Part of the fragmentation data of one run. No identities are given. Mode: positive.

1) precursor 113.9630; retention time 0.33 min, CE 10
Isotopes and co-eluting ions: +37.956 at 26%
53.9633 (int. 100)
58.8725 (int. 79)
65.6236 (int. 79)
66.1356 (int. 79)
72.7149 (int. 94)
76.4325 (int. 74)
89.0940 (int. 79)
94.4788 (int. 79)

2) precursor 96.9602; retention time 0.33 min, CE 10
53.6267 (int. 93)
69.5723 (int. 93)
77.4349 (int. 99)
94.8723 (int. 100)

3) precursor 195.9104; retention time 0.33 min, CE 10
51.9327 (int. 38)
53.9090 (int. 37)
110.0754 (int. 35)
123.1566 (int. 38)
129.8897 (int. 100)
134.1800 (int. 43)
138.9510 (int. 75)
156.9606 (int. 49)
157.9617 (int. 80)

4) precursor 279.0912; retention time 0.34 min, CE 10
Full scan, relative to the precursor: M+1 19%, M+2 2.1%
69.9583 (int. 16)
103.1332 (int. 19)
158.9585 (int. 22)
171.0321 (int. 57)
199.8561 (int. 21)
201.0429 (int. 66)
243.0671 (int. 17)
279.0885 (int. 100)

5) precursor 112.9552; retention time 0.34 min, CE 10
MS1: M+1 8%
56.9890 (int. 94)
68.9197 (int. 88)
71.0367 (int. 100)
86.9045 (int. 100)

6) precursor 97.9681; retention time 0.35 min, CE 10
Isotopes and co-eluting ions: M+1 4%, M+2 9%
59.3342 (int. 76)
71.3443 (int. 100)
73.0377 (int. 71)

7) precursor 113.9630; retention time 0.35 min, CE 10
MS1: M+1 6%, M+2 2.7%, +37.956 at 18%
59.9314 (int. 93)
63.6301 (int. 93)
68.5380 (int. 93)
68.7392 (int. 100)
81.4889 (int. 100)

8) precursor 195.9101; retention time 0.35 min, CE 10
99.8812 (int. 100)
109.0756 (int. 89)
109.8713 (int. 75)
115.9296 (int. 75)

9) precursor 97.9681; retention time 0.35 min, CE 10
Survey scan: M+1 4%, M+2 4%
59.3344 (int. 84)
65.4004 (int. 23)
72.1523 (int. 23)
74.0973 (int. 100)
81.2453 (int. 23)
84.3036 (int. 44)
88.0891 (int. 29)

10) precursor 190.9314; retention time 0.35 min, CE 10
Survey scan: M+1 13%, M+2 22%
63.5372 (int. 47)
77.4966 (int. 56)
84.1250 (int. 47)
97.9555 (int. 100)
99.4801 (int. 47)
107.0469 (int. 75)
118.5452 (int. 44)
118.7720 (int. 53)
130.3702 (int. 47)
139.5803 (int. 50)
146.2657 (int. 44)

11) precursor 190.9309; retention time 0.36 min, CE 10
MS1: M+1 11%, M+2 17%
68.0458 (int. 51)
71.9867 (int. 100)
96.9336 (int. 43)
115.8803 (int. 81)
189.0758 (int. 23)

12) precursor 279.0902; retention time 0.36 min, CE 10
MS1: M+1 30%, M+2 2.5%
135.1687 (int. 10)
171.8610 (int. 10)
190.9304 (int. 8)
199.8644 (int. 12)
201.0453 (int. 15)
202.0407 (int. 15)
208.8952 (int. 18)
279.0884 (int. 100)

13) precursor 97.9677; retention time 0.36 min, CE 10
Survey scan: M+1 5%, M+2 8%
51.3935 (int. 84)
61.4808 (int. 74)
63.3177 (int. 100)
69.9226 (int. 74)
72.1135 (int. 90)
74.0965 (int. 79)

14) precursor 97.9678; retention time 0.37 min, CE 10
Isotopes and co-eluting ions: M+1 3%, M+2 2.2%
59.9990 (int. 100)
62.0651 (int. 100)
70.9811 (int. 93)
78.0053 (int. 100)
82.9731 (int. 93)

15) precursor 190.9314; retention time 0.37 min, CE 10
70.9454 (int. 84)
115.8753 (int. 84)
141.1411 (int. 84)
143.9831 (int. 100)
162.7937 (int. 79)
186.9811 (int. 79)

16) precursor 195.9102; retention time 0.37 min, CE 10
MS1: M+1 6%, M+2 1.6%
92.9665 (int. 100)
96.9592 (int. 59)
116.8418 (int. 76)
127.9189 (int. 48)

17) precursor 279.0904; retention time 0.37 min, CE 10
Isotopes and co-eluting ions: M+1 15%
50.9514 (int. 40)
62.0735 (int. 40)
77.0672 (int. 46)
128.9914 (int. 43)
129.1217 (int. 40)
201.0395 (int. 42)
201.0463 (int. 100)
202.0453 (int. 74)
202.0502 (int. 31)
221.8315 (int. 49)
250.8994 (int. 52)
279.0901 (int. 75)

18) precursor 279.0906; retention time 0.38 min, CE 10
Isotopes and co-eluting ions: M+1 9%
124.8943 (int. 41)
138.0378 (int. 68)
173.0524 (int. 68)
173.8559 (int. 73)
201.0383 (int. 91)
243.8208 (int. 85)
249.8223 (int. 68)
279.0891 (int. 100)

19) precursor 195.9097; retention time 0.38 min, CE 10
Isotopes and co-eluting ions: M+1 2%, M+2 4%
96.6662 (int. 75)
108.3337 (int. 75)
122.1376 (int. 70)
122.7514 (int. 75)
128.7780 (int. 70)
133.6393 (int. 70)
156.9579 (int. 75)
160.9169 (int. 100)
175.7161 (int. 75)

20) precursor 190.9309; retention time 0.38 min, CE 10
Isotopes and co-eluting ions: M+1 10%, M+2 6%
52.0359 (int. 93)
109.9493 (int. 93)
114.1034 (int. 100)
135.0261 (int. 93)

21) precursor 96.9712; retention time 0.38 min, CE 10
54.2390 (int. 82)
56.2490 (int. 82)
68.7322 (int. 100)
74.6263 (int. 82)
75.3632 (int. 88)

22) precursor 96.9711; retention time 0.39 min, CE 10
69.5321 (int. 100)

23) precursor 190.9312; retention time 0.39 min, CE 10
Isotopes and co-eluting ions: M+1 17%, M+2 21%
83.4136 (int. 85)
84.6296 (int. 100)
119.4101 (int. 69)
168.6055 (int. 83)

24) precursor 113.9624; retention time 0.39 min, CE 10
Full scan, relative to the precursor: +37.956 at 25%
55.4520 (int. 82)
65.0590 (int. 100)
67.0729 (int. 88)
74.6622 (int. 82)
83.1085 (int. 82)

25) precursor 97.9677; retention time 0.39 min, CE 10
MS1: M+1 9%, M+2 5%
56.5773 (int. 88)
58.4877 (int. 88)
63.8177 (int. 100)
73.2993 (int. 91)
73.8186 (int. 88)

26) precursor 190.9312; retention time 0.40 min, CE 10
94.6463 (int. 54)
127.7312 (int. 54)
134.8944 (int. 96)
151.9065 (int. 100)

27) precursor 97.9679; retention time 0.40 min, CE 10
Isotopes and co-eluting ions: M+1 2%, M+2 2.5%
72.5008 (int. 100)
73.0732 (int. 88)
84.5703 (int. 88)
84.8005 (int. 88)
91.4551 (int. 94)

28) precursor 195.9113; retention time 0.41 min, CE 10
59.5555 (int. 37)
63.0935 (int. 45)
68.1132 (int. 39)
73.8524 (int. 37)
74.4927 (int. 39)
76.2252 (int. 39)
81.1656 (int. 37)
91.3361 (int. 39)
102.4176 (int. 37)
107.6130 (int. 37)
110.5021 (int. 39)
120.9544 (int. 100)
124.2004 (int. 37)
132.8044 (int. 47)

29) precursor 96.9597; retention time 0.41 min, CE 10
55.8394 (int. 100)
67.5525 (int. 100)
68.0855 (int. 93)
88.2961 (int. 100)

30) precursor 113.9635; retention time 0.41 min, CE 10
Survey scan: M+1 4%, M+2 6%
68.6466 (int. 94)
77.3197 (int. 100)
79.7834 (int. 82)
84.8497 (int. 88)
86.1097 (int. 88)
97.6949 (int. 94)

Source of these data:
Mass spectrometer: Waters SYNAPT G2-S
